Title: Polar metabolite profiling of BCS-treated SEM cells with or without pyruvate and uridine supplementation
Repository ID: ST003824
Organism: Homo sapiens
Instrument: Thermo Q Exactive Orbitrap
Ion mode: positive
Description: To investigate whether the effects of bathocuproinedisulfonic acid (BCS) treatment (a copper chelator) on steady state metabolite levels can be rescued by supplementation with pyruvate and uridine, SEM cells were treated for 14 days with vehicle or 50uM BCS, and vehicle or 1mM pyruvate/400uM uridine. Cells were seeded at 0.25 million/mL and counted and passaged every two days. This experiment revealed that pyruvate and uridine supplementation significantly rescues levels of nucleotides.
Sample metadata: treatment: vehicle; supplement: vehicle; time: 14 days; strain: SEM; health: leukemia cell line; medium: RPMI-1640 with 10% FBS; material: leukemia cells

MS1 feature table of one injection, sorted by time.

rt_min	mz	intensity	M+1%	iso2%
3.48	469.905	9.2e4	-	-
3.48	100.039	8.3e4	-	-
3.48	127.034	7.4e4	-	-
3.48	343.003	7.2e4	-	-
3.48	383.215	6.8e4	-	-
3.48	524.957	6.4e4	-	-
3.48	485.902	6.1e4	-	-
3.48	294.053	5.4e4	-	-
3.48	134.081	5.3e4	-	-
3.48	470.898	4.6e4	-	-
3.48	84.044	4.6e4	-	-
3.48	309.168	3.7e4	-	-
3.51	270.315	3.7e5	-	-
3.51	532.014	2.5e5	21	-
3.51	393.063	1.3e5	-	-
3.51	137.071	1.2e5	-	-
3.51	209.101	1.2e5	-	-
3.51	139.086	9.2e4	-	-
3.51	87.044	7.1e4	-	-
3.51	270.115	7.1e4	-	-
3.51	186.076	5.8e4	-	-
3.51	525.951	4.7e4	-	-
3.51	233.174	4.5e4	-	-
3.51	147.080	4.4e4	-	-
3.51	222.112	4.3e4	-	-
3.53	290.086	4.1e5	-	-
3.53	905.887	3.0e5	38	41
3.53	347.143	1.9e5	-	-
3.53	446.229	7.4e4	-	-
3.53	73.028	5.8e4	-	-
3.53	123.091	5.7e4	-	-
3.53	283.174	4.8e4	-	-
3.53	97.763	4.1e4	-	-
3.56	468.901	5.9e5	-	-
3.56	882.863	1.2e5	34	-
3.56	721.500	1.2e5	-	-
3.56	201.086	1.1e5	-	-
3.56	269.210	9.7e4	-	-
3.56	85.028	7.0e4	-	-
3.56	295.210	6.9e4	-	-
3.56	434.332	5.7e4	-	-
3.56	288.070	5.6e4	-	-
3.56	193.001	5.5e4	-	-
3.56	363.170	4.6e4	-	-
3.56	171.101	4.6e4	-	-
3.58	167.081	3.3e5	-	-
3.58	523.954	2.4e5	-	-
3.58	169.060	7.6e4	-	-
3.58	276.194	7.5e4	-	-
3.58	97.101	6.8e4	-	-
3.58	306.080	6.7e4	-	-
3.58	454.922	6.1e4	-	-
3.58	126.055	5.5e4	-	-
3.58	281.138	5.1e4	-	-
3.58	238.089	4.6e4	-	-
3.60	152.070	5.2e5	-	-
3.60	446.017	1.3e5	-	-
3.60	139.050	1.0e5	-	-
3.60	134.060	1.0e5	-	-
3.60	422.975	8.3e4	-	-
3.60	194.084	8.3e4	-	-
3.60	214.070	7.0e4	-	-
3.60	425.986	6.5e4	-	-
3.60	157.060	6.0e4	-	-
3.60	403.303	6.0e4	-	-
3.60	204.122	5.4e4	-	-
3.60	332.148	5.4e4	-	-
3.60	384.292	5.3e4	-	-
3.60	267.195	4.8e4	-	-
3.63	127.086	3.4e5	-	-
3.63	315.087	1.7e5	-	-
3.63	427.102	9.8e4	-	-
3.63	271.318	7.2e4	-	-
3.63	450.965	6.7e4	-	-
3.63	326.252	5.1e4	-	-
3.63	235.153	4.8e4	-	-
3.63	157.097	4.1e4	-	-
3.65	846.894	4.8e5	34	33
3.65	302.049	3.1e5	13	-
3.65	381.018	2.3e5	25	-
3.65	235.007	1.5e5	-	-
3.65	131.033	1.5e5	-	-
3.65	146.117	1.5e5	-	-
3.65	269.045	1.3e5	-	-
3.65	164.055	7.9e4	-	-
3.65	461.204	5.4e4	-	-
3.65	284.039	5.3e4	-	-
3.65	430.946	4.7e4	-	-
3.65	297.241	4.7e4	-	-
3.65	243.054	4.3e4	-	-
3.65	595.954	3.9e4	-	-
3.68	182.065	9.3e4	-	-
3.68	533.993	5.7e4	-	-
3.68	175.144	5.4e4	-	-
3.68	116.143	4.9e4	-	-
3.68	280.161	4.9e4	-	-
3.68	775.594	4.7e4	-	-
3.68	230.247	4.6e4	-	-
3.68	207.017	4.4e4	-	-
3.68	252.996	4.0e4	-	-
3.70	111.055	1.8e5	-	-
3.70	214.090	1.8e5	-	-
3.70	446.225	1.1e5	-	-
3.70	95.060	6.5e4	-	-
3.70	293.195	5.2e4	-	-
3.70	252.049	3.8e4	-	-
3.73	213.098	3.0e5	-	-
3.73	168.065	2.3e5	-	-
3.73	150.054	1.3e5	-	-
3.73	359.107	9.5e4	-	-
3.73	377.143	8.9e4	-	-
3.73	272.112	7.4e4	-	-
3.73	509.921	6.6e4	-	-
3.73	537.165	5.6e4	-	-
3.73	106.049	4.9e4	-	-
3.73	143.154	4.2e4	-	-
3.75	487.003	3.2e5	-	-
3.75	270.060	2.8e5	-	-
3.75	213.086	1.8e5	-	-
3.75	385.047	1.0e5	-	-
3.75	195.076	8.0e4	-	-
3.75	442.910	7.9e4	-	-
3.75	481.940	7.5e4	-	-
3.75	648.457	6.2e4	-	-
3.75	293.174	4.7e4	-	-
3.75	334.075	4.4e4	-	-
3.75	304.247	4.2e4	-	-
3.75	285.205	3.8e4	-	-
3.78	428.949	2.1e5	-	-
3.78	457.301	6.2e4	-	-
3.78	577.942	4.2e4	-	-
3.80	445.924	1.0e5	-	-
3.82	445.950	5.8e5	11	-
3.82	445.943	5.8e5	16	-
3.82	242.283	8.3e4	-	-
3.82	201.159	4.7e4	-	-
3.82	459.973	4.4e4	-	-
3.85	143.081	1.2e5	-	-
3.85	226.074	1.2e5	-	-
3.85	157.072	9.3e4	-	-
3.85	276.070	5.0e4	-	-
3.85	211.132	4.5e4	-	-
3.85	216.122	4.1e4	-	-
3.85	388.251	4.0e4	-	-
3.85	71.085	3.8e4	-	-
3.87	171.076	6.2e4	-	-
3.87	722.503	6.0e4	-	-
3.87	429.951	4.0e4	-	-
3.90	114.091	6.0e5	-	-
3.90	331.146	8.5e4	-	-
3.90	448.229	4.1e4	-	-
3.90	151.086	4.1e4	-	-
3.90	133.086	4.0e4	-	-
3.92	181.016	1.7e5	-	-
3.92	506.254	5.7e4	-	-
3.92	282.115	3.7e4	-	-
3.95	140.107	5.3e4	-	-
3.95	231.097	5.0e4	-	-
3.95	283.189	4.3e4	-	-
3.95	294.205	4.1e4	-	-
3.97	162.076	4.4e4	-	-
3.97	235.168	4.3e4	-	-
4.00	175.082	3.5e5	-	-
4.00	183.013	8.0e4	-	-
4.00	115.050	7.2e4	-	-
4.00	277.200	4.0e4	-	-
4.00	154.049	4.0e4	-	-
4.02	172.060	4.7e5	13	-
4.02	446.017	2.0e5	-	-
4.02	230.065	9.8e4	-	-
4.02	173.164	4.4e4	-	-
4.02	871.934	4.4e4	-	-
4.02	227.163	3.9e4	-	-
4.02	830.896	3.9e4	-	-
4.05	114.091	5.7e5	-	-
4.05	150.112	1.8e5	-	-
4.05	289.054	1.1e5	-	-
4.05	377.164	8.2e4	-	-
4.05	279.092	7.6e4	-	-
4.05	257.112	4.8e4	-	-
4.05	139.111	4.3e4	-	-
4.05	215.102	3.9e4	-	-
4.07	232.081	5.1e5	14	-
4.07	449.967	4.3e5	-	-
4.07	111.493	1.4e5	-	-
4.07	447.011	1.0e5	-	-
4.07	155.045	8.0e4	-	-
4.07	197.128	7.2e4	-	-
4.07	290.961	6.8e4	-	-
4.07	191.067	6.7e4	-	-
4.07	103.050	5.8e4	-	-
4.07	179.091	4.6e4	-	-
4.07	144.174	4.4e4	-	-
4.07	421.321	4.0e4	-	-
4.07	356.278	3.9e4	-	-
4.07	447.228	3.8e4	-	-
4.07	311.184	3.8e4	-	-
4.09	446.232	1.0e5	-	-
4.09	403.302	6.6e4	-	-
4.09	219.174	4.5e4	-	-
